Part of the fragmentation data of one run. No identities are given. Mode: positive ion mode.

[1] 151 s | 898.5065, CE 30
184.0522; 5.6 | 184.0730; 100.0 | 185.0780; 2.2 | 219.9058; 2.1 |
791.9540; 2.5

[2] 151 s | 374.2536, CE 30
59.0604; 64.7 | 74.0968; 55.0 | 88.1117; 90.4 | 115.0759; 51.8 |
169.0858; 53.2 | 184.0732; 100.0

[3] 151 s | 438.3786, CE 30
69.0374; 56.1 | 71.0447; 58.5 | 77.8787; 55.3 | 89.0598; 71.5 |
125.9972; 62.2 | 133.0854; 100.0 | 273.0243; 58.7

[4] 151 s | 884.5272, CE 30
104.1070; 2.5 | 184.0732; 100.0 | 185.0764; 3.2 | 253.8736; 2.1 |
387.3594; 2.2 | 682.5629; 2.4 | 884.5168; 2.4

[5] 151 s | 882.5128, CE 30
104.1074; 2.6 | 124.9998; 2.5 | 174.0336; 2.0 | 184.0521; 3.7 |
184.0732; 100.0 | 185.0768; 2.9 | 704.6130; 2.1 | 782.7702; 2.3

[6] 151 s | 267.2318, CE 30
69.0967; 51.0 | 77.9506; 52.2 | 95.0849; 81.8 | 101.0595; 53.4 |
121.1006; 67.9 | 123.0804; 69.7 | 163.1119; 53.5 | 163.1324; 49.6 |
169.0861; 100.0 | 181.8466; 49.8

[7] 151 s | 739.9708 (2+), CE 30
184.0730; 100.0 | 184.1701; 15.0 | 185.0772; 8.1 | 202.1074; 4.9 |
263.4958; 3.7 | 338.7296; 3.7 | 375.7685; 4.2 | 385.2675; 7.7 |
476.3166; 4.5 | 481.3087; 4.6 | 498.2958; 5.8 | 548.3468; 5.0 |
589.3776; 5.1 | 589.8721; 5.1 | 689.9321; 13.5 | 690.4238; 9.7 |
739.9736; 57.1 | 1012.5804; 4.3 | 1295.7739; 7.2

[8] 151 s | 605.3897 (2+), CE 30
126.0073; 10.4 | 155.9219; 7.7 | 172.0967; 7.1 | 184.0734; 100.0 |
185.0783; 9.6 | 216.1240; 23.1 | 254.9753; 7.4 | 285.1837; 10.1 |
328.2131; 7.7 | 605.3907; 50.3 | 832.7636; 7.4 | 981.9340; 7.9

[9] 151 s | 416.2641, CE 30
88.1120; 100.0 | 119.0854; 79.5 | 120.0893; 69.7 | 292.2270; 37.8

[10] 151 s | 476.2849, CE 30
88.1120; 100.0 | 97.0646; 63.3 | 123.0800; 45.7 | 364.1714; 66.6

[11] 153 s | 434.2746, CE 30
74.0968; 36.6 | 88.1121; 100.0 | 97.0642; 38.0 | 109.0646; 38.5 |
148.1842; 33.6 | 157.8578; 32.5

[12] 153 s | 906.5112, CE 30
184.0731; 100.0 | 185.0765; 3.6 | 723.4417; 2.5

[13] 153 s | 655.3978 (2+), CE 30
163.6712; 2.8 | 166.1591; 2.7 | 184.0733; 100.0 | 202.1065; 5.0 |
216.1233; 8.0 | 217.1276; 2.5 | 360.1656; 3.6 | 375.7673; 3.3 |
401.9613; 3.1 | 518.9504; 2.9 | 534.2390; 3.0 | 605.8447; 3.8 |
1034.7271; 3.0

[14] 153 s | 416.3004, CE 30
88.1122; 100.0 | 119.0852; 98.3 | 120.0888; 62.6 | 229.1735; 44.8

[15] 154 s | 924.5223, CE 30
102.0911; 2.4 | 184.0731; 100.0 | 185.0769; 3.8

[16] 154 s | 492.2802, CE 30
59.0603; 50.8 | 88.1122; 58.0 | 99.0441; 57.9 | 363.1717; 100.0

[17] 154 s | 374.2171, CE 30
88.1117; 100.0 | 111.0797; 46.4 | 176.8342; 48.8 | 184.0733; 57.1 |
319.2425; 44.1 | 350.7705; 52.6

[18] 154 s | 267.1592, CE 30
68.0423; 43.4 | 121.1006; 47.8 | 123.0794; 96.0 | 169.0862; 100.0 |
180.0478; 46.2 | 232.8943; 53.6

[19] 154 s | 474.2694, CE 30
67.9469; 50.0 | 88.1120; 100.0 | 100.0390; 61.0 | 184.0753; 62.2 |
257.9078; 51.8 | 384.8285; 49.6 | 470.3068; 50.6

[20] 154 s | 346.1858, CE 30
62.0601; 100.0 | 72.9564; 68.7 | 97.0658; 81.1 | 109.0635; 78.6 |
111.9424; 70.2 | 185.1859; 76.0

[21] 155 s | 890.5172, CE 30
184.0731; 100.0 | 185.0772; 3.5 | 890.5214; 3.3

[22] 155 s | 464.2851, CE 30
59.5578; 73.7 | 62.4025; 76.0 | 68.1440; 79.5 | 68.6132; 84.8 |
87.6348; 83.7 | 88.1114; 99.8 | 99.0437; 91.7 | 160.6518; 100.0 |
174.9807; 83.3 | 183.4117; 79.4 | 212.4825; 79.6 | 256.3347; 87.4

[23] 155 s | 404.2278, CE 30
59.0602; 57.3 | 88.1121; 100.0 | 99.9850; 37.4 | 267.2909; 40.6 |
279.0914; 37.2 | 320.9398; 37.0

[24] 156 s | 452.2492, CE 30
77.6580; 80.8 | 78.6675; 84.6 | 114.6494; 84.9 | 239.1492; 100.0

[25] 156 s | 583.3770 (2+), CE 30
123.1166; 28.7 | 166.1590; 5.3 | 202.1073; 15.8 | 216.1228; 70.1 |
284.1852; 13.7 | 285.1827; 7.4 | 298.2017; 8.9 | 334.7270; 9.6 |
375.7655; 18.1 | 385.2691; 6.7 | 391.7423; 6.1 | 432.7835; 10.8 |
476.3166; 27.8 | 476.8202; 11.1 | 485.2830; 10.2 | 499.3013; 6.8 |
567.3581; 8.3 | 583.3773; 100.0 | 868.5535; 19.5 | 869.5527; 7.4 |
982.5819; 24.4 | 983.5810; 13.0

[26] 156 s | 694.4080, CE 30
76.3376; 2.0 | 78.3064; 2.4 | 86.0964; 3.1 | 123.6847; 2.5 |
129.4953; 2.2 | 184.0731; 100.0 | 185.0771; 3.2

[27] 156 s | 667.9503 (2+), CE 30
166.1585; 6.3 | 184.0732; 33.2 | 184.1696; 21.5 | 202.1073; 9.3 |
284.1858; 4.4 | 285.1812; 5.0 | 302.1944; 5.7 | 375.7670; 10.2 |
385.2693; 9.6 | 476.3152; 14.9 | 476.8220; 6.2 | 485.2799; 4.8 |
517.3563; 21.8 | 517.8586; 14.1 | 567.3652; 5.3 | 617.9067; 8.0 |
667.9506; 100.0 | 768.4673; 4.2 | 868.5534; 11.8 | 869.5604; 4.9 |
1151.7302; 21.7 | 1152.7301; 12.5

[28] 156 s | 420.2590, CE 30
97.0655; 84.2 | 99.0437; 100.0 | 184.0745; 82.8 | 200.8816; 70.2

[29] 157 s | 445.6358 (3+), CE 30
141.4589; 9.1 | 202.1077; 28.4 | 234.1779; 22.8 | 234.6797; 13.0 |
284.1838; 13.0 | 284.6836; 29.1 | 285.1864; 12.0 | 302.1961; 12.2 |
334.7274; 91.4 | 335.2307; 24.2 | 347.7378; 10.2 | 375.7643; 9.8 |
385.2704; 15.8 | 412.2753; 13.1 | 445.6377; 100.0 | 467.3507; 10.0 |
485.2861; 21.4 | 576.3718; 35.7 | 576.8736; 14.8 | 585.3783; 57.0 |
586.3756; 15.0 | 628.4194; 16.6

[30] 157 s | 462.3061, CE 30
99.0443; 49.8 | 102.0914; 100.0 | 102.1279; 49.5 | 123.1155; 62.3

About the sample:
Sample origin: Caenorhabditis elegans
Instrument: Thermo Orbitrap ID-X Tribrid
Time: day 1 adult
Material: whole worms (day 1 adults)
Method: positive mode lipidomics, C18
Medium: NGM plates with OP50, 51 mM NaCl
Genotype: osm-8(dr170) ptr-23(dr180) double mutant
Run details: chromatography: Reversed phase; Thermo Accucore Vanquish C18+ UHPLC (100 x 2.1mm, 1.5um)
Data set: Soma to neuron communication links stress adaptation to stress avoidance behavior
